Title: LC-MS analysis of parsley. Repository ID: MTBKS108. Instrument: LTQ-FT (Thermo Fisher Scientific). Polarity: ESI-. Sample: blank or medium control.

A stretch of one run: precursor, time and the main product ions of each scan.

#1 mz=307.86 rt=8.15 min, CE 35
```text
217.82 (I=32)
263.82 (I=999)
```

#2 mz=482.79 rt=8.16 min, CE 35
```text
190.94 (I=91)
292.83 (I=67)
336.92 (I=999)
394.83 (I=65)
408.94 (I=41)
426.48 (I=53)
436.72 (I=100)
438.80 (I=163)
459.71 (I=81)
```

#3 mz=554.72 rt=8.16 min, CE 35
```text
174.76 (I=156)
242.93 (I=135)
407.88 (I=140)
408.82 (I=564)
411.13 (I=253)
475.03 (I=73)
477.88 (I=182)
480.57 (I=999)
497.23 (I=72)
498.33 (I=427)
508.95 (I=728)
523.61 (I=86)
531.18 (I=361)
531.99 (I=206)
554.91 (I=94)
```

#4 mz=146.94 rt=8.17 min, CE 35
```text
102.91 (I=999)
```

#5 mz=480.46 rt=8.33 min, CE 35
```text
248.93 (I=778)
335.16 (I=304)
369.00 (I=371)
371.76 (I=595)
390.93 (I=540)
396.30 (I=224)
433.46 (I=999)
434.25 (I=901)
444.23 (I=227)
456.78 (I=483)
461.88 (I=497)
463.04 (I=355)
466.64 (I=426)
471.62 (I=390)
```

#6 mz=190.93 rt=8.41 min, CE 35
```text
146.97 (I=999)
```

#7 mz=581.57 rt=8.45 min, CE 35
```text
225.79 (I=199)
254.95 (I=348)
281.32 (I=229)
489.05 (I=184)
497.08 (I=321)
507.25 (I=421)
514.22 (I=538)
518.15 (I=229)
534.90 (I=435)
535.53 (I=658)
537.74 (I=999)
544.42 (I=499)
547.84 (I=380)
558.32 (I=895)
563.76 (I=947)
566.39 (I=348)
570.77 (I=318)
581.79 (I=478)
```

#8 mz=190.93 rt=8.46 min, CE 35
```text
146.86 (I=999)
```

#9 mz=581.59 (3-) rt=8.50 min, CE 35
```text
295.01 (I=203)
391.91 (I=112)
402.34 (I=219)
435.93 (I=536)
462.58 (I=339)
465.62 (I=127)
496.73 (I=174)
506.87 (I=999)
517.83 (I=580)
519.80 (I=187)
536.23 (I=690)
549.86 (I=592)
557.99 (I=713)
558.78 (I=513)
562.86 (I=426)
572.64 (I=315)
574.44 (I=472)
```

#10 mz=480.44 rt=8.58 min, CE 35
```text
219.14 (I=145)
335.03 (I=179)
342.14 (I=183)
391.09 (I=290)
433.77 (I=420)
434.51 (I=204)
436.00 (I=134)
450.84 (I=251)
457.19 (I=320)
457.86 (I=122)
459.09 (I=204)
461.87 (I=999)
462.66 (I=134)
471.66 (I=301)
```

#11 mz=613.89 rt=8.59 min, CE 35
```text
523.10 (I=153)
525.86 (I=171)
567.92 (I=163)
568.53 (I=190)
571.00 (I=93)
572.30 (I=202)
592.29 (I=999)
```

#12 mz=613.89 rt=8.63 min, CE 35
```text
567.72 (I=999)
582.30 (I=934)
591.04 (I=713)
595.06 (I=548)
598.76 (I=363)
```

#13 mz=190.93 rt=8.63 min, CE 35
```text
146.87 (I=999)
```

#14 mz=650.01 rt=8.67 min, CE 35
```text
607.23 (I=553)
618.85 (I=999)
626.30 (I=256)
627.22 (I=926)
640.07 (I=257)
```

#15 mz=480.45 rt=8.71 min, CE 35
```text
406.12 (I=138)
412.01 (I=282)
413.23 (I=221)
415.61 (I=259)
433.95 (I=926)
435.07 (I=293)
436.86 (I=233)
451.80 (I=147)
458.37 (I=234)
461.95 (I=538)
462.62 (I=343)
463.23 (I=89)
470.94 (I=999)
471.69 (I=717)
```

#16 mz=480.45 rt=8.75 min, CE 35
```text
280.87 (I=290)
316.21 (I=201)
337.02 (I=874)
405.95 (I=304)
433.76 (I=592)
435.98 (I=330)
436.83 (I=237)
442.66 (I=999)
451.70 (I=237)
457.69 (I=722)
459.74 (I=490)
462.09 (I=487)
462.88 (I=376)
471.31 (I=645)
```

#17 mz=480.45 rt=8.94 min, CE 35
```text
221.83 (I=237)
347.03 (I=177)
348.87 (I=495)
404.61 (I=690)
419.03 (I=215)
423.23 (I=310)
433.76 (I=999)
435.72 (I=785)
449.72 (I=590)
462.10 (I=410)
463.02 (I=345)
466.27 (I=365)
```

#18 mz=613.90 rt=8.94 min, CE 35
```text
243.03 (I=90)
523.78 (I=144)
558.62 (I=293)
566.04 (I=703)
568.06 (I=303)
569.74 (I=189)
574.46 (I=478)
585.66 (I=313)
591.07 (I=682)
595.63 (I=338)
605.00 (I=999)
```

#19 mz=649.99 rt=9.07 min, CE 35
```text
433.27 (I=199)
560.55 (I=182)
603.53 (I=653)
606.52 (I=134)
626.69 (I=440)
628.09 (I=999)
641.44 (I=424)
```

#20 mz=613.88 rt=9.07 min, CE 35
```text
423.67 (I=122)
501.82 (I=121)
534.49 (I=107)
545.84 (I=254)
549.59 (I=283)
568.49 (I=634)
569.12 (I=213)
581.67 (I=503)
587.44 (I=383)
590.57 (I=373)
595.67 (I=795)
596.35 (I=434)
605.20 (I=999)
613.65 (I=174)
```

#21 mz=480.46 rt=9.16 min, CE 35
```text
390.92 (I=119)
407.22 (I=372)
412.26 (I=120)
418.08 (I=176)
428.44 (I=303)
433.47 (I=175)
434.11 (I=334)
436.23 (I=999)
445.45 (I=135)
449.27 (I=217)
462.03 (I=334)
462.89 (I=338)
466.35 (I=577)
470.06 (I=881)
480.46 (I=229)
```

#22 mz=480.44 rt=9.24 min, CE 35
```text
168.95 (I=138)
391.04 (I=699)
392.77 (I=641)
396.52 (I=148)
406.02 (I=253)
433.99 (I=999)
434.63 (I=484)
436.82 (I=185)
457.45 (I=486)
462.94 (I=100)
465.22 (I=127)
465.82 (I=167)
471.22 (I=872)
```

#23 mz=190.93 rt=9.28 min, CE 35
```text
146.82 (I=999)
```

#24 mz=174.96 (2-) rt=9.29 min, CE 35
```text
130.93 (I=999)
146.97 (I=290)
```

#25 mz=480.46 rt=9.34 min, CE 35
```text
234.08 (I=66)
288.96 (I=111)
351.25 (I=144)
365.07 (I=295)
390.03 (I=999)
390.67 (I=667)
393.08 (I=294)
406.07 (I=224)
433.99 (I=303)
434.92 (I=435)
435.84 (I=445)
436.87 (I=113)
451.57 (I=168)
457.78 (I=422)
461.94 (I=127)
462.84 (I=136)
471.09 (I=263)
```

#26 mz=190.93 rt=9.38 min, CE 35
```text
146.84 (I=999)
173.06 (I=30)
```

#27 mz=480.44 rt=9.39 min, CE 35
```text
289.00 (I=303)
350.92 (I=227)
355.70 (I=494)
389.18 (I=239)
389.90 (I=310)
390.86 (I=377)
392.87 (I=120)
420.27 (I=730)
433.77 (I=999)
435.28 (I=326)
436.04 (I=506)
436.90 (I=219)
445.00 (I=173)
457.18 (I=174)
461.40 (I=112)
462.22 (I=510)
471.15 (I=248)
```

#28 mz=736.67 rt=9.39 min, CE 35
```text
293.76 (I=281)
680.30 (I=975)
690.16 (I=903)
692.79 (I=281)
713.18 (I=999)
718.79 (I=314)
```

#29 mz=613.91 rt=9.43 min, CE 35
```text
467.76 (I=171)
512.10 (I=546)
522.15 (I=236)
542.11 (I=198)
571.31 (I=493)
580.24 (I=251)
591.34 (I=999)
595.95 (I=879)
```

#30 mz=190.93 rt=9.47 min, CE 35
```text
146.97 (I=999)
```

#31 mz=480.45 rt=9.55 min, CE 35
```text
280.86 (I=287)
289.70 (I=193)
433.74 (I=248)
434.99 (I=975)
436.77 (I=872)
451.59 (I=155)
452.46 (I=376)
456.80 (I=619)
461.75 (I=722)
462.97 (I=999)
```

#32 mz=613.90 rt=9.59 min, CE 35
```text
481.70 (I=231)
523.55 (I=503)
525.64 (I=314)
540.02 (I=273)
563.72 (I=211)
568.02 (I=999)
586.42 (I=562)
595.58 (I=218)
```

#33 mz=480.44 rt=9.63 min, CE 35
```text
212.82 (I=332)
351.04 (I=105)
392.79 (I=154)
406.33 (I=106)
413.04 (I=283)
433.84 (I=999)
435.20 (I=398)
435.80 (I=70)
436.90 (I=132)
461.92 (I=718)
462.81 (I=432)
480.35 (I=199)
```

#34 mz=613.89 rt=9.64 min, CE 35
```text
514.67 (I=718)
539.66 (I=182)
567.42 (I=182)
569.21 (I=927)
570.09 (I=505)
583.19 (I=928)
590.57 (I=999)
591.35 (I=481)
595.88 (I=538)
598.98 (I=183)
605.40 (I=808)
```

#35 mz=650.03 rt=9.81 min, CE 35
```text
586.48 (I=390)
594.87 (I=525)
603.66 (I=999)
605.58 (I=899)
627.01 (I=604)
630.62 (I=99)
641.85 (I=573)
```

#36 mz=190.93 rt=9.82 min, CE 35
```text
146.85 (I=999)
```

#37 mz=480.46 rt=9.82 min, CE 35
```text
379.01 (I=111)
390.83 (I=229)
393.05 (I=111)
411.77 (I=141)
433.83 (I=999)
435.77 (I=693)
462.22 (I=289)
464.94 (I=150)
466.10 (I=349)
471.09 (I=517)
```

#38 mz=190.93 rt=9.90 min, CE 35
```text
146.93 (I=999)
```

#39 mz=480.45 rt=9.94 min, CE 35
```text
169.10 (I=354)
298.26 (I=584)
351.36 (I=319)
393.07 (I=377)
434.85 (I=351)
437.22 (I=735)
439.80 (I=909)
444.91 (I=999)
451.76 (I=320)
452.48 (I=261)
457.42 (I=719)
462.79 (I=993)
466.67 (I=595)
470.98 (I=643)
```

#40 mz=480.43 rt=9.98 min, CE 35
```text
136.87 (I=179)
344.10 (I=108)
390.28 (I=147)
400.18 (I=97)
418.84 (I=348)
433.90 (I=380)
435.42 (I=319)
437.16 (I=76)
456.95 (I=864)
457.83 (I=234)
458.74 (I=153)
461.94 (I=999)
462.92 (I=531)
```

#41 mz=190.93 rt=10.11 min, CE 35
```text
146.84 (I=999)
```

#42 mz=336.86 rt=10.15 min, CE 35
```text
146.92 (I=100)
190.93 (I=709)
262.99 (I=74)
290.92 (I=77)
292.93 (I=999)
318.78 (I=40)
```

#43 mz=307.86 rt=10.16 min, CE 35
```text
263.83 (I=999)
289.48 (I=63)
290.15 (I=42)
```

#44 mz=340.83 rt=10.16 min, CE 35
```text
249.03 (I=34)
255.17 (I=164)
278.99 (I=60)
294.95 (I=667)
296.83 (I=999)
312.83 (I=74)
317.49 (I=57)
323.05 (I=580)
341.14 (I=82)
```

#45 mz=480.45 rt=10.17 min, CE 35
```text
361.91 (I=316)
401.23 (I=242)
411.83 (I=132)
417.72 (I=358)
434.24 (I=944)
434.92 (I=624)
435.64 (I=205)
436.56 (I=206)
446.74 (I=724)
449.72 (I=787)
457.97 (I=588)
461.13 (I=456)
462.69 (I=999)
472.26 (I=516)
477.90 (I=198)
```

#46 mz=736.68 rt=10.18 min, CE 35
```text
605.77 (I=177)
669.65 (I=148)
690.86 (I=999)
```

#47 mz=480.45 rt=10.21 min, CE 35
```text
181.09 (I=145)
339.19 (I=101)
392.80 (I=228)
411.57 (I=81)
434.89 (I=999)
448.85 (I=210)
450.62 (I=90)
451.68 (I=221)
457.68 (I=516)
461.78 (I=453)
462.91 (I=134)
470.78 (I=393)
471.49 (I=112)
```

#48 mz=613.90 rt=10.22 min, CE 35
```text
508.46 (I=224)
524.06 (I=999)
525.85 (I=262)
539.76 (I=321)
567.88 (I=120)
569.87 (I=517)
590.80 (I=906)
595.81 (I=286)
```

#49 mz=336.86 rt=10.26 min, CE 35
```text
146.95 (I=113)
190.97 (I=972)
262.84 (I=94)
292.79 (I=999)
```

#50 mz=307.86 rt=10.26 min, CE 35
```text
263.88 (I=999)
```

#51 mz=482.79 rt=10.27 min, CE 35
```text
190.96 (I=38)
336.91 (I=999)
408.80 (I=33)
438.85 (I=134)
```

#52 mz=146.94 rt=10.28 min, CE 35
```text
102.86 (I=999)
```

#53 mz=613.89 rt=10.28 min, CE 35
```text
306.03 (I=132)
467.75 (I=546)
468.50 (I=124)
523.53 (I=375)
525.62 (I=115)
540.01 (I=491)
540.94 (I=300)
545.80 (I=168)
551.19 (I=746)
567.89 (I=999)
569.59 (I=286)
586.01 (I=143)
595.06 (I=282)
```

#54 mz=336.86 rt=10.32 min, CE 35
```text
146.93 (I=110)
190.85 (I=999)
262.84 (I=65)
292.78 (I=899)
```

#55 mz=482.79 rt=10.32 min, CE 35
```text
190.96 (I=42)
292.76 (I=46)
336.89 (I=999)
408.85 (I=92)
438.71 (I=155)
```

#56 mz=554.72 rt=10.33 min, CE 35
```text
343.07 (I=35)
408.71 (I=257)
480.72 (I=999)
498.17 (I=222)
508.94 (I=76)
510.41 (I=35)
```

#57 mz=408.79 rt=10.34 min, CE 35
```text
334.84 (I=136)
338.71 (I=49)
340.92 (I=202)
362.79 (I=106)
364.81 (I=999)
391.08 (I=53)
408.49 (I=82)
```

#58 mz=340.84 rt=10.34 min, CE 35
```text
146.87 (I=31)
294.93 (I=436)
296.84 (I=999)
312.89 (I=83)
322.97 (I=302)
326.77 (I=30)
```

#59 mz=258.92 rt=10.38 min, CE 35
```text
190.92 (I=999)
241.00 (I=37)
```

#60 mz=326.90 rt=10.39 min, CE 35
```text
146.90 (I=100)
190.98 (I=999)
258.95 (I=920)
280.97 (I=33)
282.98 (I=120)
308.83 (I=30)
```
